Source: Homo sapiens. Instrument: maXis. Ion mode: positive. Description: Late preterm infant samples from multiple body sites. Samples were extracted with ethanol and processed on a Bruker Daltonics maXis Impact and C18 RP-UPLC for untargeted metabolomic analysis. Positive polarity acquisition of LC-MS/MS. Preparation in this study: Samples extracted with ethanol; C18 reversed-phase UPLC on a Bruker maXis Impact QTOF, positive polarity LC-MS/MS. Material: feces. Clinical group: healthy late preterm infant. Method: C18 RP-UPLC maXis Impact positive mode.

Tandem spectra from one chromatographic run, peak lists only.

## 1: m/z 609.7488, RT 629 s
MAJOR (33-100%): m/z 609.7499
MODERATE (8-33%): m/z 268.3018 351.2276 505.3326
MINOR (0-8%): m/z 117.0920 155.0802 340.3551 447.2944 563.3779 607.5272

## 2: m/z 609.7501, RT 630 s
MAJOR (33-100%): m/z 609.7487
MODERATE (8-33%): m/z 389.2518 447.2961
MINOR (0-8%): m/z 175.1321 232.1152 268.3034 409.2668 438.2969 563.3765 607.5277

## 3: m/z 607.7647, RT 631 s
MAJOR (33-100%): m/z 175.1357 186.1265 203.0932 268.3018 389.2597 447.2912 467.8130 505.3343 563.3909 605.4271

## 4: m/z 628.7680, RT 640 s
MAJOR (33-100%): m/z 628.7606
MODERATE (8-33%): m/z 174.0738 175.1317 389.2514 409.2686 438.2868 447.2932 505.3333 563.3810 621.4245

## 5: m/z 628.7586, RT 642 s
MAJOR (33-100%): m/z 628.7639
MODERATE (8-33%): m/z 117.0907 447.2855 467.3115 621.4204
MINOR (0-8%): m/z 232.1154 313.1992 331.2050 505.3293 563.3727

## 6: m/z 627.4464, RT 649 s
MAJOR (33-100%): m/z 266.2861 389.2538 447.2910 624.0378
MODERATE (8-33%): m/z 117.0922 175.1371 438.7888 467.3109 563.3759 622.4283

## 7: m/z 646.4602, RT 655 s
MAJOR (33-100%): m/z 337.1059
MODERATE (8-33%): m/z 175.1320 284.2921 389.2509 409.2683 447.2944 467.8148 505.3335 563.3647 630.6153

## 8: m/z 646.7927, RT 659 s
MAJOR (33-100%): m/z 337.1044 409.2650 447.2945
MODERATE (8-33%): m/z 117.0899 175.1331 389.2525 438.2858 505.3349 563.3786 621.4199

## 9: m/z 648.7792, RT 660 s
MAJOR (33-100%): m/z 337.1043 648.7794
MODERATE (8-33%): m/z 117.0926 338.1089 389.2523 438.2887 447.2950 505.3366 563.3822 621.4175

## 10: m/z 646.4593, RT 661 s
MAJOR (33-100%): m/z 117.0898 337.1062 447.2952 563.3789 621.4191
MODERATE (8-33%): m/z 175.1343 331.2066 380.2458 389.2507 505.3400

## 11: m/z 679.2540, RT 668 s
MAJOR (33-100%): m/z 337.1051 365.1370
MODERATE (8-33%): m/z 338.1066 366.1408

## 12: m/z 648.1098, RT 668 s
MAJOR (33-100%): m/z 337.1052 648.1105
MODERATE (8-33%): m/z 338.1095 505.3341
MINOR (0-8%): m/z 203.0955 351.2216 365.1411 389.2485 409.2650 447.2899

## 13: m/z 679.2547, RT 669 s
MAJOR (33-100%): m/z 337.1047 365.1362
MODERATE (8-33%): m/z 338.1101 366.1400

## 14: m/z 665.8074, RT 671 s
MAJOR (33-100%): m/z 117.0918 175.1327 186.1238 389.2493 447.2938 496.8384 505.3382 525.3509 621.4272 663.4678

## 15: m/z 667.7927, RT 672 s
MAJOR (33-100%): m/z 667.7924
MODERATE (8-33%): m/z 389.2518 438.2903 447.2984 467.3148 563.3826 621.4175
MINOR (0-8%): m/z 448.2944 505.3415 525.3500

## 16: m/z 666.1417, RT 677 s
MAJOR (33-100%): m/z 117.0914 175.1328 389.2519 409.2663 438.2882 447.2898 467.3101 496.3318 505.3369 563.3768

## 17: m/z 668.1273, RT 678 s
MAJOR (33-100%): m/z 668.1258
MODERATE (8-33%): m/z 380.2437 389.2519 438.2892 447.2918 467.3117 496.3320 505.3340 563.3764 621.4192

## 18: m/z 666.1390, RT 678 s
MAJOR (33-100%): m/z 117.0912 389.2519 447.2913 467.3101 495.2679 496.3298 505.3344 551.3306 563.3749 621.4206

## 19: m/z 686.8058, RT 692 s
MAJOR (33-100%): m/z 686.8035
MODERATE (8-33%): m/z 117.0920 389.2495 409.2686 438.2888 447.2911 467.3110 505.3340 621.4240 679.4599

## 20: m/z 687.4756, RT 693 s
MAJOR (33-100%): m/z 687.4758
MODERATE (8-33%): m/z 389.2523 409.2721 438.2909 438.7917 447.2947 467.3085 496.3340 505.3349 679.4592

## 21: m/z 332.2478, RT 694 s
MAJOR (33-100%): m/z 149.0603
MODERATE (8-33%): m/z 105.0348 150.0625

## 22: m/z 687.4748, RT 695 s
MAJOR (33-100%): m/z 687.4741
MODERATE (8-33%): m/z 380.2451 409.2672 438.2908 447.2949 467.3126 505.3365 563.3793 621.4289 679.4646

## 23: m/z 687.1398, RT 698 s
MAJOR (33-100%): m/z 687.1400
MODERATE (8-33%): m/z 389.2538 409.2692 438.2897 447.2935 467.3102 621.4209 679.4605
MINOR (0-8%): m/z 117.0917 563.3748

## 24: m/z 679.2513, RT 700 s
MAJOR (33-100%): m/z 337.1047 365.1357
MODERATE (8-33%): m/z 264.2691 366.1386
MINOR (0-8%): m/z 117.0915 175.1311 338.1055 380.2527 447.2976 467.3097

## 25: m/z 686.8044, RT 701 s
MAJOR (33-100%): m/z 686.8047
MODERATE (8-33%): m/z 447.2932 467.3107 563.3754 679.4630
MINOR (0-8%): m/z 389.2499 409.2701 438.2954 505.3370 621.4239

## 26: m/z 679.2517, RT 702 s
MAJOR (33-100%): m/z 337.1047 365.1368
MODERATE (8-33%): m/z 338.1140 366.1393
MINOR (0-8%): m/z 264.2678 282.2818 409.2674 438.2909 447.2916 505.3269

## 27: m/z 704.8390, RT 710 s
MAJOR (33-100%): m/z 365.1367
MODERATE (8-33%): m/z 366.1391 438.2893 447.2912 505.3398
MINOR (0-8%): m/z 409.2702 467.3180 563.3738 621.4246 679.4633

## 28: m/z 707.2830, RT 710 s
MAJOR (33-100%): m/z 365.1360
MODERATE (8-33%): m/z 366.1402 438.2890
MINOR (0-8%): m/z 380.2447 409.2686 438.7881 447.2947 467.3074 621.4189 679.4599

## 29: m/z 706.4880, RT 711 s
MAJOR (33-100%): m/z 365.1364 706.4866
MODERATE (8-33%): m/z 366.1422 409.2668 438.2929 447.2954 621.4177
MINOR (0-8%): m/z 117.0890 389.2484 467.3102

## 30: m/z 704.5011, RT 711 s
MAJOR (33-100%): m/z 365.1367
MODERATE (8-33%): m/z 186.1238 366.1368 389.2545 409.2733 447.2933 467.3102 496.3333 563.3798 679.4700

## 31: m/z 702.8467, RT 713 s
MAJOR (33-100%): m/z 365.1362 438.2865 467.3120
MODERATE (8-33%): m/z 117.0907 380.2528 389.2518 447.2926 505.3356 563.3837 621.4191

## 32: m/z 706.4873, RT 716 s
MAJOR (33-100%): m/z 365.1365 706.4857
MODERATE (8-33%): m/z 438.2899
MINOR (0-8%): m/z 366.1398 380.2519 389.2494 409.2666 447.2944 467.3073 505.3399

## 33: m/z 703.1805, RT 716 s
MAJOR (33-100%): m/z 365.1368 447.2923
MODERATE (8-33%): m/z 380.2475 409.2687 438.2864 467.3130 496.3333 505.3344 621.4135 679.4595

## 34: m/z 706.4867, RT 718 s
MAJOR (33-100%): m/z 365.1361 706.4886
MODERATE (8-33%): m/z 366.1382 447.2930 467.3099 496.3311
MINOR (0-8%): m/z 409.2688 438.2888 505.3386 679.4646

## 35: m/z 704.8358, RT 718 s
MAJOR (33-100%): m/z 365.1357
MODERATE (8-33%): m/z 366.1395 389.2517 409.2673 438.2900 447.2924 467.3081 496.3286 505.3359 679.4618

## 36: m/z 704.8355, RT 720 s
MAJOR (33-100%): m/z 365.1356
MODERATE (8-33%): m/z 366.1391 389.2517 409.2689 438.2905 447.2911 467.3046 505.3315 563.3810 621.4207
